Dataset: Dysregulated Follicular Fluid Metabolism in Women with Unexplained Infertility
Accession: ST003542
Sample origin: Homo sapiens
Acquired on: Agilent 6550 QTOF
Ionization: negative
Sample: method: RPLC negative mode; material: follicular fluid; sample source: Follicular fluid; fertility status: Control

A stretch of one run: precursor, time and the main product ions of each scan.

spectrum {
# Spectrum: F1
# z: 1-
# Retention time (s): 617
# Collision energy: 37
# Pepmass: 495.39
#m/z  int
153.12  26.9
169.16  46.6
197.15  81.5
199.17  30.1
215.16  100.0
279.22  94.2
297.24  77.3
298.24  52.2
477.39  57.0
495.40  44.2
}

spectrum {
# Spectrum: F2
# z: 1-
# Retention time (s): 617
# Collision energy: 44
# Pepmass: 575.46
#m/z  int
127.07  37.1
171.10  42.8
181.12  96.4
195.13  32.8
279.22  45.2
303.22  73.6
417.36  54.0
557.44  55.9
558.45  42.9
575.46  100.0
}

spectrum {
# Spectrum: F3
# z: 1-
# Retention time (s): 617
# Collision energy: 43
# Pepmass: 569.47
#m/z  int
253.21  45.3
271.22  66.4
279.23  70.6
283.26  46.1
284.26  100.0
297.23  43.9
315.25  61.3
489.46  34.6
551.46  64.1
569.47  66.2
}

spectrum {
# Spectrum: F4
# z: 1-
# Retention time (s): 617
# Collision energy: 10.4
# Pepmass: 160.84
#m/z  int
107.46  7.0
118.01  36.4
118.02  14.7
143.86  26.1
157.18  12.0
160.83  100.0
}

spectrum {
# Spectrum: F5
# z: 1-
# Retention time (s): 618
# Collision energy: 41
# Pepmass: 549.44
#m/z  int
253.21  51.3
405.36  50.4
433.36  61.5
469.43  50.6
487.44  52.8
505.45  63.1
513.42  87.2
531.43  100.0
533.45  97.6
534.45  53.5
}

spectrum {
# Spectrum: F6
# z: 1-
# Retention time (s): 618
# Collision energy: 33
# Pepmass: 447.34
#m/z  int
151.11  25.0
283.26  31.3
403.35  42.8
404.36  41.3
405.36  100.0
406.37  47.7
407.38  29.1
412.38  27.0
431.34  41.7
432.34  33.6
}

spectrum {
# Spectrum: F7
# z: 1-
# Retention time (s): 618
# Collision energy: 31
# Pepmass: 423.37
#m/z  int
205.16  17.0
281.24  100.0
282.24  13.9
297.23  8.8
363.36  13.2
379.35  10.0
407.34  37.0
408.33  9.6
408.35  12.7
423.37  35.6
}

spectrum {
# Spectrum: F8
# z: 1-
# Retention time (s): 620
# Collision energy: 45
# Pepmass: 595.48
#m/z  int
279.22  82.8
280.23  21.8
281.24  43.0
297.24  80.9
313.23  39.6
315.25  100.0
559.46  35.8
577.47  61.9
578.48  30.8
595.49  45.7
}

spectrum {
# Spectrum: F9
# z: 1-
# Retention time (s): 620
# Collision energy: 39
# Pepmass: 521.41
#m/z  int
143.07  89.6
197.18  78.5
225.18  100.0
272.22  70.6
279.22  88.5
297.24  70.9
485.40  86.7
503.39  94.6
506.43  89.2
521.41  94.7
}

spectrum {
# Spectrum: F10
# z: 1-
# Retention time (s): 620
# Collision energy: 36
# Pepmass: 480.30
#m/z  int
152.99  2.0
168.04  8.0
224.06  5.4
255.23  100.0
256.23  22.4
283.25  4.4
290.98  3.9
343.00  2.4
}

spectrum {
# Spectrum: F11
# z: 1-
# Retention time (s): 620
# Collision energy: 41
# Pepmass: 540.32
#m/z  int
152.99  2.4
168.04  4.3
224.06  4.6
242.07  2.6
243.19  2.4
255.23  100.0
256.23  16.5
257.23  4.3
315.25  3.3
449.39  2.5
}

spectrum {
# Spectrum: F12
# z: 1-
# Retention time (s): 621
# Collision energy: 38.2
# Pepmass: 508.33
#m/z  int
152.99  5.3
224.06  14.3
242.01  3.5
242.08  3.0
271.22  2.6
281.24  3.0
283.26  100.0
284.26  21.7
285.26  2.8
315.19  2.7
}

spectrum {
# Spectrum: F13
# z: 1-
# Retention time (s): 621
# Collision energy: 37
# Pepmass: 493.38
#m/z  int
169.15  54.3
197.15  36.9
215.16  60.4
225.22  90.7
226.22  26.3
271.22  100.0
272.23  29.1
279.23  48.7
297.23  42.7
477.39  29.1
}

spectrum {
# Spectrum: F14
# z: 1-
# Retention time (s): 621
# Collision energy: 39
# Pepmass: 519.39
#m/z  int
225.22  84.7
249.18  49.7
251.20  50.3
251.23  100.0
267.19  85.3
271.22  96.5
279.22  57.0
297.24  91.9
503.40  94.5
504.40  51.1
}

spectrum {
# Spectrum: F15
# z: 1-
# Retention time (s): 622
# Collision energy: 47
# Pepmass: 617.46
#m/z  int
165.09  30.5
171.10  16.9
193.08  24.8
222.07  15.5
297.24  20.2
305.20  12.2
313.23  33.8
317.20  19.9
319.22  12.5
617.47  100.0
}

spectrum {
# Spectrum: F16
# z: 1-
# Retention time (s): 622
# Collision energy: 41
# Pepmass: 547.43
#m/z  int
225.22  33.8
271.22  47.9
277.21  49.3
297.24  33.3
375.36  41.7
433.36  48.9
487.44  54.7
513.42  49.7
531.43  100.0
533.45  34.9
}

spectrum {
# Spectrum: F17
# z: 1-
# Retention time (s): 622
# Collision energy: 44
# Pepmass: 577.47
#m/z  int
171.09  63.9
224.06  60.1
303.23  90.9
305.24  91.4
405.35  62.5
515.48  44.9
541.45  67.5
559.46  96.4
561.48  80.7
577.47  100.0
}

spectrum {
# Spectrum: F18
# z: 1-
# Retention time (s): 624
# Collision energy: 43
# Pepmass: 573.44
#m/z  int
171.10  60.5
181.12  55.8
223.13  62.4
277.21  68.1
279.23  82.4
293.20  79.2
295.22  55.7
555.43  66.5
556.44  59.8
557.44  100.0
}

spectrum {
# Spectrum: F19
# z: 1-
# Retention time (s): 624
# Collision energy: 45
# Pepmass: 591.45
#m/z  int
171.10  31.4
279.23  88.3
281.24  29.5
295.22  47.6
297.24  100.0
313.23  33.9
315.25  87.0
557.44  31.0
575.46  47.2
577.47  46.1
}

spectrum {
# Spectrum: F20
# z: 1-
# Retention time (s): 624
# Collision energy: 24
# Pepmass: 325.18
#m/z  int
112.98  1.8
119.05  1.6
149.09  2.3
166.98  1.8
183.01  59.5
184.01  15.2
196.99  2.0
198.99  2.0
212.04  2.6
325.17  100.0
}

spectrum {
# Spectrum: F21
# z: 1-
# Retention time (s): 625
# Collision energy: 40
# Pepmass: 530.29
#m/z  int
152.99  2.2
168.04  5.8
224.06  7.5
253.21  2.2
255.23  100.0
256.23  19.0
}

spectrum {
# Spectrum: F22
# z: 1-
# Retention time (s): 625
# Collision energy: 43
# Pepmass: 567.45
#m/z  int
225.22  38.4
253.21  16.6
271.22  46.9
272.22  15.0
283.26  100.0
297.23  20.5
313.23  25.7
315.25  50.7
551.46  16.0
567.45  16.7
}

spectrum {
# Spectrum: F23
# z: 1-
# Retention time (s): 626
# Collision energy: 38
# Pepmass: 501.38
#m/z  int
224.06  8.7
238.68  6.5
279.23  100.0
280.23  10.0
441.40  7.2
467.38  6.4
483.37  10.6
485.39  24.9
486.39  12.9
487.41  6.5
}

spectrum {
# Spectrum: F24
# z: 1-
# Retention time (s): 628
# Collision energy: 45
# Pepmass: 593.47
#m/z  int
171.10  20.7
279.23  100.0
281.24  24.6
297.23  70.0
298.24  16.7
313.23  37.0
315.25  81.9
316.25  16.3
559.46  23.8
577.47  37.9
}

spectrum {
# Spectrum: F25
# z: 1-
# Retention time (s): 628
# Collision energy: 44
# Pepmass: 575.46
#m/z  int
171.10  64.8
181.12  43.2
277.21  44.4
279.22  71.0
295.20  43.4
297.23  86.5
557.45  100.0
559.46  65.2
560.46  46.2
575.46  66.4
}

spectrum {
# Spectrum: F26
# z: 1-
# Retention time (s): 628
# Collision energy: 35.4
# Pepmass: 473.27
#m/z  int
204.00  1.4
205.15  17.1
206.16  2.3
209.89  1.2
234.62  1.4
267.11  2.0
457.15  1.3
457.24  5.2
458.25  3.7
473.27  100.0
}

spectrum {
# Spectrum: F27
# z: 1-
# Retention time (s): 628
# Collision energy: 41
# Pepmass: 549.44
#m/z  int
225.21  49.6
251.20  26.9
253.21  30.3
271.22  58.6
279.22  43.3
487.44  49.2
505.45  36.2
533.45  100.0
534.45  30.7
549.44  38.4
}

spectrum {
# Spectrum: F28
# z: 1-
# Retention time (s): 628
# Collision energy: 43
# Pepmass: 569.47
#m/z  int
225.21  32.5
253.21  32.4
271.22  28.2
284.26  16.3
297.23  32.5
315.25  100.0
316.25  15.5
551.46  16.8
555.42  14.6
569.47  26.6
}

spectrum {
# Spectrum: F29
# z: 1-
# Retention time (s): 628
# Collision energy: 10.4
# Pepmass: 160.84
#m/z  int
116.88  4.7
118.03  8.8
160.84  100.0
}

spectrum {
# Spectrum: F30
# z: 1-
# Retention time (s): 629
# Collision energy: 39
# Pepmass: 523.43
#m/z  int
225.22  51.7
243.19  43.8
251.20  40.3
253.21  56.9
271.22  100.0
463.43  23.8
479.43  23.5
505.42  26.6
507.43  37.4
523.43  32.4
}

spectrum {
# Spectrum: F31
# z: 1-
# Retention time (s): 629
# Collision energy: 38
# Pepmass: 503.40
#m/z  int
224.06  16.4
279.22  82.5
280.23  16.0
281.24  100.0
282.24  8.3
459.41  9.2
485.39  22.4
486.39  12.6
487.40  16.3
503.40  11.1
}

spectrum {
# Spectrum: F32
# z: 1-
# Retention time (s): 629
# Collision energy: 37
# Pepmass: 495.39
#m/z  int
169.15  95.5
197.18  50.3
215.16  66.7
225.22  75.9
253.21  100.0
271.22  65.3
279.23  87.5
290.97  80.9
297.24  81.8
451.41  49.2
}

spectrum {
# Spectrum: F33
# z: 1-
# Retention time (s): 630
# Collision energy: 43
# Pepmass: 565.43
#m/z  int
201.10  17.1
225.22  44.4
253.21  15.8
271.22  58.3
281.24  58.0
283.26  100.0
295.22  14.2
297.23  14.8
313.23  20.7
315.25  18.5
}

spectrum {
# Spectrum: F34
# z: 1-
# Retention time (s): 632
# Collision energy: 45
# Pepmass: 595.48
#m/z  int
279.23  100.0
281.24  26.4
297.24  89.3
298.24  26.5
313.23  40.8
315.24  79.2
316.25  24.9
559.46  29.8
577.48  40.2
595.48  64.6
}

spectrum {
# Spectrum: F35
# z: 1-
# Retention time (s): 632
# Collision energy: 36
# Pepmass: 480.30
#m/z  int
122.98  2.5
224.06  9.2
248.99  2.4
252.95  2.5
255.23  100.0
256.23  19.6
283.26  2.9
352.98  2.3
460.94  2.5
463.40  7.6
}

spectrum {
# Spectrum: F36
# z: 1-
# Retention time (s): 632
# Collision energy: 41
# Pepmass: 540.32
#m/z  int
152.98  2.8
152.99  5.9
168.04  7.6
224.06  8.2
243.19  2.9
255.23  100.0
256.23  26.0
315.25  3.7
477.88  6.4
490.30  2.8
}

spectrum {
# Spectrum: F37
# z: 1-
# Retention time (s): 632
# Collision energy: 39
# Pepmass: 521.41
#m/z  int
143.07  19.7
197.18  21.5
225.22  45.9
243.19  26.1
249.17  21.0
251.19  32.2
267.19  58.8
269.21  21.7
271.22  100.0
479.43  23.1
}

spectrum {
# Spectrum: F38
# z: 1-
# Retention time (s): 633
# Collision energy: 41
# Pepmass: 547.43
#m/z  int
225.22  52.9
253.21  23.3
271.22  100.0
277.21  31.9
279.23  29.1
295.22  69.2
297.23  45.1
487.44  26.4
531.43  40.7
533.44  30.0
}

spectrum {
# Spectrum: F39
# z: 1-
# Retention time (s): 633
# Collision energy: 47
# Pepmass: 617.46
#m/z  int
152.99  30.9
222.08  28.8
281.23  41.4
305.20  49.5
314.23  30.2
317.19  28.5
447.37  34.3
491.44  63.4
507.43  38.6
617.46  100.0
}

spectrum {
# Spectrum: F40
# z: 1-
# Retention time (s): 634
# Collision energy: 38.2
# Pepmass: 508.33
#m/z  int
120.80  5.5
139.03  8.0
152.99  7.4
168.04  5.9
172.57  4.7
224.06  19.3
242.08  6.0
283.26  100.0
284.26  31.3
447.38  5.0
}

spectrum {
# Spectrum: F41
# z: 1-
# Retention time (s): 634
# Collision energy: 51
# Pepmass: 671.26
#m/z  int
168.04  72.3
230.97  60.7
388.98  62.4
543.46  86.0
544.47  100.0
545.44  62.7
561.45  59.6
562.45  64.9
562.49  70.4
635.27  61.3
}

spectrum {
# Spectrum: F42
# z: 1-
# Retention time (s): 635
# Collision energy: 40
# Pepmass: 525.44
#m/z  int
162.83  28.8
224.06  31.5
225.21  23.1
253.21  61.9
271.22  100.0
272.22  25.5
303.23  37.8
463.44  34.4
507.43  41.0
525.44  41.3
}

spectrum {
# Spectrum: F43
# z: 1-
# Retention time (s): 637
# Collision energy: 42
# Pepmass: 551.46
#m/z  int
271.22  18.4
279.23  100.0
281.24  13.4
297.24  14.7
489.46  17.3
507.47  41.0
508.47  14.9
533.45  41.5
534.44  14.3
551.46  27.9
}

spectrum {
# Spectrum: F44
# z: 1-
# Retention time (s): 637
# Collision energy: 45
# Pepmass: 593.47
#m/z  int
279.23  77.1
281.24  19.2
295.22  21.0
297.23  74.1
298.24  24.9
313.23  31.9
315.25  100.0
316.25  18.0
559.46  17.0
577.47  35.1
}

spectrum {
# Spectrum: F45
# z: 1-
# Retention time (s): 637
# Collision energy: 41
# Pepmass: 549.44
#m/z  int
225.22  100.0
253.21  41.4
271.22  89.2
279.23  46.9
295.22  49.1
297.23  63.7
489.45  43.8
507.47  71.3
533.44  70.1
534.45  41.5
}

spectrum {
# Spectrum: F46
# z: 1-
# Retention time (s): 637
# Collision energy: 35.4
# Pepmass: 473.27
#m/z  int
194.30  3.0
203.70  2.0
205.15  16.4
279.22  3.5
414.90  1.9
457.18  1.8
457.24  5.7
458.24  4.0
473.16  2.1
473.27  100.0
}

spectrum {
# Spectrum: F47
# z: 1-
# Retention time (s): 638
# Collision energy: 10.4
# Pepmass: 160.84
#m/z  int
116.35  1.9
117.03  4.1
158.99  3.7
160.82  26.3
160.84  100.0
}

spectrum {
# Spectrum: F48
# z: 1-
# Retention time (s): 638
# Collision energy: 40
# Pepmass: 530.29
#m/z  int
152.99  2.2
168.04  2.8
224.06  11.7
255.23  100.0
256.23  17.2
257.23  2.7
469.44  2.3
513.42  2.6
515.43  2.6
}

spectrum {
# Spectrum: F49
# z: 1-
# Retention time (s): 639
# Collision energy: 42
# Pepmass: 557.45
#m/z  int
152.99  6.1
224.06  10.2
281.24  18.4
282.24  7.3
283.26  100.0
284.26  9.9
495.45  8.6
539.43  8.6
540.44  6.1
541.45  7.2
}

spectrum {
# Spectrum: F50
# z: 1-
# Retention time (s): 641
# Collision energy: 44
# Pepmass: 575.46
#m/z  int
125.09  30.6
277.21  28.3
279.23  75.1
295.22  65.2
297.24  100.0
298.24  27.4
515.47  35.4
533.48  36.6
559.46  64.1
560.46  27.6
}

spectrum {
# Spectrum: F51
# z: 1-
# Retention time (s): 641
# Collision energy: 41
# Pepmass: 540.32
#m/z  int
152.99  5.3
168.04  6.4
224.06  11.6
242.08  3.0
255.23  100.0
256.23  23.9
257.21  3.9
312.98  2.5
}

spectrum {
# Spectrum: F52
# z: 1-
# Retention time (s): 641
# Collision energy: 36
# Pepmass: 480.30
#m/z  int
109.87  2.6
152.99  8.3
168.04  6.4
224.01  2.3
224.06  10.5
255.23  100.0
256.19  2.8
256.23  14.8
257.23  2.2
272.99  2.4
}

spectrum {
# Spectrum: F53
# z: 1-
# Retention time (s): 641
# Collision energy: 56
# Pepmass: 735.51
#m/z  int
168.04  100.0
169.04  2.6
279.22  3.1
}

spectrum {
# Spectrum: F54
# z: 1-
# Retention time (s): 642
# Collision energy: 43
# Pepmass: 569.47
#m/z  int
225.21  45.4
253.21  41.2
271.22  58.8
279.23  21.1
283.26  21.6
284.26  38.2
297.24  30.2
315.25  100.0
525.48  15.9
569.47  28.7
}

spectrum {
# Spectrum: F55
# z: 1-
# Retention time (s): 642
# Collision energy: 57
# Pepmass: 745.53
#m/z  int
168.04  100.0
169.04  4.5
}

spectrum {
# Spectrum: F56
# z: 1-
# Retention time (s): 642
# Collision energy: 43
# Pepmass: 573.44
#m/z  int
171.10  28.1
251.23  45.5
277.21  40.9
279.22  50.9
295.22  100.0
296.21  19.3
297.24  84.9
557.44  25.8
558.45  23.0
559.46  45.6
}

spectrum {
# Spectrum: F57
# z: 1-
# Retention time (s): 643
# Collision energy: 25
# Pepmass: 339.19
#m/z  int
142.98  7.7
183.01  55.8
184.01  18.2
185.00  8.3
192.99  6.4
216.96  6.7
239.06  6.0
255.98  5.7
313.00  6.0
339.19  100.0
}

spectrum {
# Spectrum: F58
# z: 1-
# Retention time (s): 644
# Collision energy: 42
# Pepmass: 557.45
#m/z  int
168.04  8.5
221.15  8.1
224.06  24.5
281.24  20.6
282.25  13.2
283.26  100.0
284.25  10.4
495.45  10.8
539.43  11.0
541.45  20.3
}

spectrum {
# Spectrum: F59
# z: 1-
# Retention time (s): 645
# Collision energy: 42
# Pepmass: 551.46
#m/z  int
224.07  14.6
225.22  33.6
271.22  34.3
279.23  100.0
280.23  14.1
297.23  30.7
507.47  28.5
508.48  15.7
533.45  26.3
551.46  12.8
}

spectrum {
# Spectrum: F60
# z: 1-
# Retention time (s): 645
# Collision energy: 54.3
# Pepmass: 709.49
#m/z  int
168.04  100.0
169.04  5.2
659.51  2.4
}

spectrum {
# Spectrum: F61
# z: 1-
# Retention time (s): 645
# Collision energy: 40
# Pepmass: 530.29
#m/z  int
224.06  11.7
242.07  2.6
255.23  100.0
256.23  23.8
}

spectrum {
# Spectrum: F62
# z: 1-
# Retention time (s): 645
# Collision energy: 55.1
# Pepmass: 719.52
#m/z  int
168.04  100.0
169.04  6.1
171.09  2.1
303.22  2.7
659.50  4.5
}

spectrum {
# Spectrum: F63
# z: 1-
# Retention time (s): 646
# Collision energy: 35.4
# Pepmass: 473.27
#m/z  int
149.09  2.4
167.99  2.4
205.15  14.2
222.97  2.4
279.19  2.3
279.21  2.4
457.24  4.7
458.25  2.4
473.19  9.1
473.27  100.0
}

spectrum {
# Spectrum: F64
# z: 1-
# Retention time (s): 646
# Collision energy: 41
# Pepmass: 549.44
#m/z  int
225.21  79.0
226.22  21.9
253.21  38.0
271.22  100.0
272.22  19.9
295.22  27.0
297.23  43.4
507.46  42.3
508.47  27.4
533.45  38.9
}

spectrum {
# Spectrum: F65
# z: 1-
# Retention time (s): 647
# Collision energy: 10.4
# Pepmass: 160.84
#m/z  int
115.00  11.9
118.02  38.9
118.99  10.8
120.01  6.7
125.85  18.9
135.04  32.7
142.98  40.7
143.86  18.5
160.84  100.0
}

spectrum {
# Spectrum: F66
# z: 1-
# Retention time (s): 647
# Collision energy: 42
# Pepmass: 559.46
#m/z  int
181.12  25.9
195.13  16.6
283.26  100.0
284.26  45.5
497.46  21.2
499.47  19.5
541.45  51.9
542.46  30.2
543.47  18.2
559.46  29.0
}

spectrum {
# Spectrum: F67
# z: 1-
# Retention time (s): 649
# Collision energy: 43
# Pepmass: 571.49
#m/z  int
129.09  39.4
226.50  32.8
254.20  33.9
277.20  31.1
279.22  71.1
295.22  100.0
297.24  41.0
370.99  32.6
449.37  41.4
513.45  39.0
}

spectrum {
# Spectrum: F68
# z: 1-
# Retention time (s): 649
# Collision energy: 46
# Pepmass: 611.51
#m/z  int
295.22  6.6
297.24  5.6
475.47  9.6
493.48  5.7
519.38  8.7
519.47  100.0
520.47  40.8
521.47  7.8
537.48  52.9
538.48  18.5
}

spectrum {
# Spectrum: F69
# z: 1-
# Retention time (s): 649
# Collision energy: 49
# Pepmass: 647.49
#m/z  int
112.98  6.0
475.46  4.4
518.46  5.1
519.46  100.0
520.47  33.7
521.48  8.4
535.46  6.0
537.48  88.2
538.48  33.3
539.44  5.5
}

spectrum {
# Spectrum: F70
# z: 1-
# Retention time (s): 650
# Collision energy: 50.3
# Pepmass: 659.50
#m/z  int
117.03  3.1
126.90  3.2
129.01  2.9
134.99  3.0
139.99  5.6
140.01  35.4
168.04  100.0
169.04  4.8
420.96  2.8
431.41  3.0
}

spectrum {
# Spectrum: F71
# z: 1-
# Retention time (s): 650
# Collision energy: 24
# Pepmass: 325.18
#m/z  int
119.04  5.6
129.40  7.1
183.01  47.8
184.01  14.3
211.04  7.6
240.98  5.6
257.00  5.5
279.98  5.9
308.99  5.6
325.17  100.0
}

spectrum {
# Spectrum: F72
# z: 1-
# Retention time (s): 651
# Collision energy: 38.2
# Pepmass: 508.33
#m/z  int
139.01  4.2
139.04  6.1
224.04  4.8
224.06  8.4
283.22  22.6
283.26  100.0
284.26  17.8
447.45  4.4
491.44  9.3
508.34  4.1
}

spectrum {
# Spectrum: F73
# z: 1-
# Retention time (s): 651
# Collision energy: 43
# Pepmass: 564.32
#m/z  int
152.99  8.6
168.03  14.7
224.06  45.7
251.19  7.8
279.23  100.0
280.23  30.0
281.24  87.8
282.24  22.5
283.26  87.9
521.47  8.2
}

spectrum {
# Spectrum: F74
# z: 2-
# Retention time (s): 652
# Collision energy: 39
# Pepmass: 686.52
#m/z  int
168.04  100.0
169.04  5.4
686.52  5.8
688.53  9.9
689.54  2.0
}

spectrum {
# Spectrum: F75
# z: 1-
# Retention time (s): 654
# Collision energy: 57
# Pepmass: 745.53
#m/z  int
168.04  100.0
169.04  2.8
687.53  2.4
}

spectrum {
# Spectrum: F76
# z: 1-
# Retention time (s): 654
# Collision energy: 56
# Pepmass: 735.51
#m/z  int
168.04  100.0
169.04  2.2
255.22  3.3
279.23  2.4
687.53  2.3
}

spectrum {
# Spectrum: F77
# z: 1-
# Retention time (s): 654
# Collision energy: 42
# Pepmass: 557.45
#m/z  int
283.26  100.0
284.26  13.6
495.45  20.6
496.45  12.3
497.46  34.9
498.47  14.8
539.44  24.2
541.41  13.9
541.46  28.0
543.47  21.2
}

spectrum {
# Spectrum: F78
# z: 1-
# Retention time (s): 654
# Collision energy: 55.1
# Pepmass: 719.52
#m/z  int
122.98  2.7
140.01  6.4
168.04  100.0
169.04  8.0
196.03  7.2
239.23  8.2
279.22  2.8
303.22  13.9
436.27  3.6
659.49  3.0
}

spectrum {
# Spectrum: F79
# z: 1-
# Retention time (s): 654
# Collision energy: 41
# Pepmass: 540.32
#m/z  int
134.97  2.2
152.99  2.8
168.04  3.8
224.06  15.1
237.22  2.1
242.07  5.1
255.23  100.0
256.22  17.4
257.21  2.6
257.23  3.0
}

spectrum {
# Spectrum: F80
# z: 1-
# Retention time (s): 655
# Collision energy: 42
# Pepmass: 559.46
#m/z  int
181.12  40.7
283.26  100.0
284.26  59.0
497.46  71.0
498.47  54.4
499.48  85.9
500.48  42.0
541.45  63.2
543.47  74.5
559.47  46.2
}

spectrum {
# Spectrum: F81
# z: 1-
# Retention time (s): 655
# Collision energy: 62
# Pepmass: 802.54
#m/z  int
102.95  4.8
152.99  3.8
168.04  7.2
224.06  5.3
255.23  46.0
256.23  7.0
257.23  2.1
279.23  100.0
280.23  18.5
281.23  8.5
}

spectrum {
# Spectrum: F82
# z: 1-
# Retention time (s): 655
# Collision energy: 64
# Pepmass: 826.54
#m/z  int
168.04  20.6
224.06  12.7
255.23  63.8
256.23  10.3
279.23  100.0
280.23  14.6
281.24  15.7
303.22  30.8
304.23  6.4
305.24  11.1
}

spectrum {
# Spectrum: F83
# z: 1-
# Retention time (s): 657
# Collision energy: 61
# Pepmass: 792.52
#m/z  int
168.04  7.9
224.07  4.9
255.23  48.9
256.23  9.3
279.23  100.0
280.18  2.1
280.23  21.3
281.24  9.6
}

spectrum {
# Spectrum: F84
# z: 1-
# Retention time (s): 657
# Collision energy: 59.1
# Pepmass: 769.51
#m/z  int
115.07  41.5
115.07  41.1
168.04  100.0
169.04  23.8
249.75  21.2
255.21  22.4
283.24  22.6
285.22  20.8
381.26  30.5
685.51  22.9
}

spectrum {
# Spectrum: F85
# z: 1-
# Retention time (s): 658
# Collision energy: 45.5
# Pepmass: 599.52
#m/z  int
102.95  100.0
111.07  76.8
134.98  85.3
195.13  54.3
213.17  59.8
319.26  59.5
350.98  68.1
446.96  60.5
488.22  54.2
501.49  74.2
}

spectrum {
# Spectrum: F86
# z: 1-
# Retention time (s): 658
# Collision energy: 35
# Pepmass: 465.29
#m/z  int
194.21  3.9
198.56  3.1
200.12  3.3
227.03  3.2
278.98  3.7
318.97  2.9
323.15  6.7
337.18  3.7
465.29  100.0
465.47  3.9
}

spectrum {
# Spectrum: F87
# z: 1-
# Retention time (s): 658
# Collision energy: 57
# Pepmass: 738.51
#m/z  int
140.01  4.2
168.04  100.0
169.04  5.8
196.03  4.9
255.22  10.0
279.22  27.5
280.23  6.5
281.24  12.2
303.22  4.2
304.23  3.3
}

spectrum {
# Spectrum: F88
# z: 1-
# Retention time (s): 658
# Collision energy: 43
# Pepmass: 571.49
#m/z  int
128.08  100.0
170.94  77.3
233.22  76.3
241.21  66.3
277.21  78.0
280.99  71.3
295.22  65.9
297.27  94.9
309.18  64.2
517.43  62.9
}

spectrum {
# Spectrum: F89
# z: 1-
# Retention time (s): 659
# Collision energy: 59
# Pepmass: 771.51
#m/z  int
128.08  7.4
140.01  28.4
168.04  100.0
192.09  6.7
196.01  6.4
196.03  6.9
227.20  11.0
279.23  26.2
281.24  8.4
446.29  8.7
}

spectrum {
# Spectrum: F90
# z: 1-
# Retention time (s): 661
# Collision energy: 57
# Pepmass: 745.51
#m/z  int
122.98  4.6
168.04  100.0
169.04  3.4
196.02  2.2
303.22  5.6
}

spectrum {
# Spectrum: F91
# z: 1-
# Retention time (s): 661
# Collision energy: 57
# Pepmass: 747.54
#m/z  int
140.01  6.3
168.04  100.0
169.04  7.3
179.03  3.0
196.03  3.3
231.20  2.3
259.23  2.2
303.22  8.2
687.51  2.3
687.54  3.3
}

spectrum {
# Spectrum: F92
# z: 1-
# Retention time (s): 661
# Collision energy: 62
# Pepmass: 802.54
#m/z  int
168.04  10.4
224.06  7.0
253.21  2.6
255.23  50.8
256.23  10.3
261.20  2.2
279.23  100.0
280.23  22.0
281.24  12.2
}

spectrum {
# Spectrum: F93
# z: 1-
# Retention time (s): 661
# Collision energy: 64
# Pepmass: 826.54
#m/z  int
168.03  17.0
224.06  22.9
255.22  100.0
256.22  17.3
279.22  99.5
280.23  16.3
281.24  31.0
303.23  52.1
305.24  17.3
306.25  11.2
}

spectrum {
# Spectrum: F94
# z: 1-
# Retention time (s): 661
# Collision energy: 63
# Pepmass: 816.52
#m/z  int
168.04  22.8
224.06  7.9
255.23  97.8
256.23  14.0
279.23  100.0
280.23  24.4
281.24  11.9
303.22  37.4
304.23  9.9
305.24  19.8
}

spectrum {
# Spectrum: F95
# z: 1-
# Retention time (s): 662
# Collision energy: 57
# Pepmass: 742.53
#m/z  int
115.07  13.9
168.04  100.0
255.22  29.8
279.22  96.9
280.23  23.8
281.24  38.7
282.24  8.4
283.26  29.5
593.45  8.6
661.51  9.2
}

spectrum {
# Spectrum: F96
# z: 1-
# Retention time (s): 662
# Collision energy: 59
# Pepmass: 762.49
#m/z  int
140.01  30.4
152.99  41.0
168.04  100.0
196.03  19.6
255.22  75.9
279.23  35.9
281.24  41.4
283.26  34.5
303.22  65.2
304.23  10.9
}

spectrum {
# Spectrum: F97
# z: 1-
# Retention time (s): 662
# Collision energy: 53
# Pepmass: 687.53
#m/z  int
140.01  5.3
152.99  4.4
167.07  3.8
168.04  100.0
169.04  7.8
255.23  22.5
265.21  2.6
281.24  5.0
290.94  2.6
347.00  2.8
}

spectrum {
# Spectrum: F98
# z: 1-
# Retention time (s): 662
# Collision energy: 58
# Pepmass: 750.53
#m/z  int
140.00  41.2
168.04  32.4
196.02  15.3
196.03  19.5
259.23  16.3
267.26  12.7
303.23  100.0
304.22  15.6
331.26  24.5
332.26  17.4
}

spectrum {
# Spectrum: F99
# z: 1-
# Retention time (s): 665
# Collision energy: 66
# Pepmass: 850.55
#m/z  int
168.04  30.6
224.06  15.1
255.23  100.0
256.23  30.0
279.22  75.8
280.23  17.4
281.24  44.0
303.22  57.7
304.23  12.0
305.24  14.5
}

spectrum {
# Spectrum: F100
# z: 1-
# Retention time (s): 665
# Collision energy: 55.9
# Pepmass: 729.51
#m/z  int
115.07  63.7
168.03  82.6
241.22  40.0
255.22  74.8
279.21  41.3
279.22  43.6
281.21  38.5
281.24  100.0
283.25  57.1
364.35  46.7
}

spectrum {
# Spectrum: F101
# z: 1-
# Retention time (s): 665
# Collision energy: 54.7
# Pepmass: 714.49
#m/z  int
139.99  5.7
140.01  13.3
152.99  54.8
168.04  8.8
255.23  45.9
279.22  100.0
280.23  27.9
281.24  87.2
282.25  24.0
283.26  8.0
}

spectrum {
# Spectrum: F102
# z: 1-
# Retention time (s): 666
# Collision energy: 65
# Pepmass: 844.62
#m/z  int
153.00  23.1
168.03  32.6
206.06  23.5
255.23  61.7
279.23  58.7
281.24  66.9
283.25  83.9
303.22  50.5
305.23  100.0
306.24  40.7
}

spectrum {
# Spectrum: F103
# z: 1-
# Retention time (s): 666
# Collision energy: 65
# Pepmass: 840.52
#m/z  int
152.99  12.1
168.04  33.0
224.06  14.6
255.23  100.0
256.23  15.6
279.22  51.9
281.21  10.7
281.24  39.6
303.17  11.2
303.22  48.8
}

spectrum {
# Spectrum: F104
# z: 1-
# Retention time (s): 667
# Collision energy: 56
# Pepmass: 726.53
#m/z  int
140.00  6.1
196.02  7.8
267.26  3.0
279.22  100.0
280.19  5.5
280.23  19.3
281.24  46.8
282.24  8.3
309.28  3.9
464.31  3.6
}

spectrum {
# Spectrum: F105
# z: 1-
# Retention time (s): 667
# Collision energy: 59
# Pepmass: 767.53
#m/z  int
140.01  93.4
152.99  44.4
255.22  72.3
279.22  100.0
281.24  56.3
283.25  92.6
284.26  77.2
303.22  40.3
304.23  36.1
305.24  76.6
}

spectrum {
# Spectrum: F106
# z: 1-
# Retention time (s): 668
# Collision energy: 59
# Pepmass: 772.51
#m/z  int
140.01  33.6
168.04  100.0
169.04  10.7
196.03  12.7
267.26  22.7
279.23  19.5
280.22  9.8
281.24  46.3
282.25  9.6
283.24  10.7
}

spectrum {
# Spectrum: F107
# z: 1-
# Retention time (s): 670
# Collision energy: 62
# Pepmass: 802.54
#m/z  int
152.99  6.5
168.04  6.0
224.06  2.5
255.23  53.8
256.23  10.5
279.22  100.0
280.23  20.7
281.24  17.5
282.25  3.0
303.21  2.4
}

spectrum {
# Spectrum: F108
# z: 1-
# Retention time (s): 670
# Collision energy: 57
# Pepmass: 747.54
#m/z  int
140.01  6.9
152.99  4.1
168.04  100.0
169.04  5.4
196.03  3.5
205.19  3.9
267.25  3.2
281.24  5.9
303.22  22.8
331.26  4.6
}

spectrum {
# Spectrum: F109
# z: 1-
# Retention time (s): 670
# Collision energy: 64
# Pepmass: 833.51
#m/z  int
152.99  30.1
222.99  7.9
240.97  8.4
241.00  28.1
253.21  6.8
255.23  100.0
256.23  16.3
279.22  56.5
280.23  9.5
281.24  23.6
}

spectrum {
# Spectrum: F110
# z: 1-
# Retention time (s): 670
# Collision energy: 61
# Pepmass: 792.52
#m/z  int
168.04  7.1
224.06  5.0
255.23  43.1
256.23  8.3
279.23  100.0
280.23  18.1
281.24  16.7
283.25  4.0
331.23  2.5
}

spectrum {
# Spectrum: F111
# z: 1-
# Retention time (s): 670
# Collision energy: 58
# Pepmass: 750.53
#m/z  int
140.01  69.9
196.03  71.6
259.24  31.4
267.26  55.3
279.22  20.2
303.23  100.0
304.23  18.4
305.24  21.1
331.26  31.3
464.30  18.5
}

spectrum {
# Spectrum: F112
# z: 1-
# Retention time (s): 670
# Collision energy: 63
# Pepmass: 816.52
#m/z  int
168.04  19.4
224.06  12.3
255.23  91.3
256.23  21.1
279.22  100.0
280.23  16.4
281.24  21.0
303.22  47.5
304.22  9.3
305.24  31.4
}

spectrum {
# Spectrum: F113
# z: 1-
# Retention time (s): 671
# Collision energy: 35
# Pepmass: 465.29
#m/z  int
156.96  5.3
242.97  5.9
302.97  10.1
308.96  5.7
366.94  5.3
421.39  4.3
446.96  4.4
465.20  5.3
465.24  15.4
465.29  100.0
}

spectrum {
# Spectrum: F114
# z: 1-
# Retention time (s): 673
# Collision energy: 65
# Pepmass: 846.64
#m/z  int
152.99  50.0
168.04  59.9
224.06  40.4
241.01  53.6
255.22  85.8
269.24  52.2
279.23  100.0
281.25  55.8
283.26  75.2
305.23  38.8
}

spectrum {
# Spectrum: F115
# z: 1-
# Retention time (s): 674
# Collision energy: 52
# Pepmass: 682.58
#m/z  int
168.03  90.6
182.97  78.3
211.03  100.0
267.00  98.8
302.95  93.0
381.97  87.9
403.23  81.8
406.36  75.9
494.23  74.8
504.98  82.7
}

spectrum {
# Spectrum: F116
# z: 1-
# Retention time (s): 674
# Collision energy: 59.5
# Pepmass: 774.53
#m/z  int
140.01  54.7
152.99  32.3
168.04  100.0
196.03  32.0
253.21  36.6
255.22  31.4
279.23  79.7
281.24  46.9
282.25  34.0
303.22  23.0
}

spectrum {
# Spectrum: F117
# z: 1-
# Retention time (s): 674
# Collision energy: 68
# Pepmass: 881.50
#m/z  int
152.99  47.9
222.99  15.0
241.01  88.1
255.23  19.0
259.02  11.6
259.24  5.6
281.24  49.1
282.24  7.7
283.26  100.0
303.22  59.6
}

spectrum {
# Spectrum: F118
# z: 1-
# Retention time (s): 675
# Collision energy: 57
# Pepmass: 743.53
#m/z  int
140.01  17.9
152.98  8.7
152.99  18.0
168.04  100.0
255.23  30.3
279.22  51.2
280.23  33.1
281.24  82.7
282.24  27.6
283.25  18.8
}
